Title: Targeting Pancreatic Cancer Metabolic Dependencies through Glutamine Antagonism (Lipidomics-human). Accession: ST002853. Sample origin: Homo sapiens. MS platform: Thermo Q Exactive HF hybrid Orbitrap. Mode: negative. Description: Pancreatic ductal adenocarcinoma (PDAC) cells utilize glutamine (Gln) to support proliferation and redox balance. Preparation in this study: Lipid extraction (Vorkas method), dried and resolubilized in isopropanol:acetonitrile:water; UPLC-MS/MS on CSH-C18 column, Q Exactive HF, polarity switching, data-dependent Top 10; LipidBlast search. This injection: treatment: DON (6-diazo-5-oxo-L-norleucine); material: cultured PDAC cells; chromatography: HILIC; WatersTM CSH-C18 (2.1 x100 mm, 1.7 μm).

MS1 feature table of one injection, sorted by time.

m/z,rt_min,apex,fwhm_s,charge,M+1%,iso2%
184.0620,2.58,1.3e5,13,-,-,-
237.0885,2.58,1.3e5,15,-,-,-
183.0666,2.58,1.2e5,13,-,-,-
187.0614,2.58,1.2e5,18,-,-,-
121.4253,2.58,1.1e5,20,-,-,-
185.0822,2.58,1.1e5,13,-,-,-
700.5263,2.58,1.0e5,34,1,49,-
239.2370,2.58,1.0e5,14,-,-,-
158.0460,2.58,9.5e4,18,-,-,-
77.7066,2.58,9.2e4,18,-,-,-
201.0772,2.58,8.9e4,13,-,-,-
212.0930,2.58,8.8e4,18,-,-,-
228.0880,2.58,8.7e4,11,-,-,-
162.0775,2.58,8.5e4,17,-,-,-
82.0286,2.58,8.4e4,23,-,-,-
281.3348,2.58,8.3e4,17,-,-,-
252.0999,2.58,8.1e4,27,-,-,-
164.0815,2.58,7.9e4,11,-,-,-
160.0509,2.58,7.7e4,15,-,-,-
196.0618,2.58,7.6e4,23,-,-,-
160.0501,2.58,7.6e4,13,-,-,-
135.0549,2.58,7.5e4,13,-,-,-
204.0880,2.58,7.4e4,20,-,-,-
161.0823,2.58,6.9e4,28,-,-,-
242.1037,2.58,6.4e4,18,-,-,-
373.2950,2.58,5.7e4,20,-,-,-
227.1045,2.58,5.6e4,11,-,-,-
254.2683,2.58,5.5e4,16,-,-,-
203.0930,2.58,5.5e4,36,-,-,-
509.2868,2.58,5.2e4,21,-,-,-
111.0549,2.58,5.1e4,15,-,-,-
121.5035,2.58,5.1e4,25,-,-,-
77.7863,2.58,3.8e4,20,-,-,-
188.0570,2.58,3.6e4,22,-,-,-
401.3258,2.58,3.3e4,25,-,-,-
698.5104,2.58,2.8e4,20,-,-,-
110.0344,2.62,1.2e5,13,-,-,-
107.0151,2.62,1.2e5,18,-,-,-
779.5599,2.62,1.1e5,29,-,-,-
447.1334,2.62,1.1e5,17,-,-,-
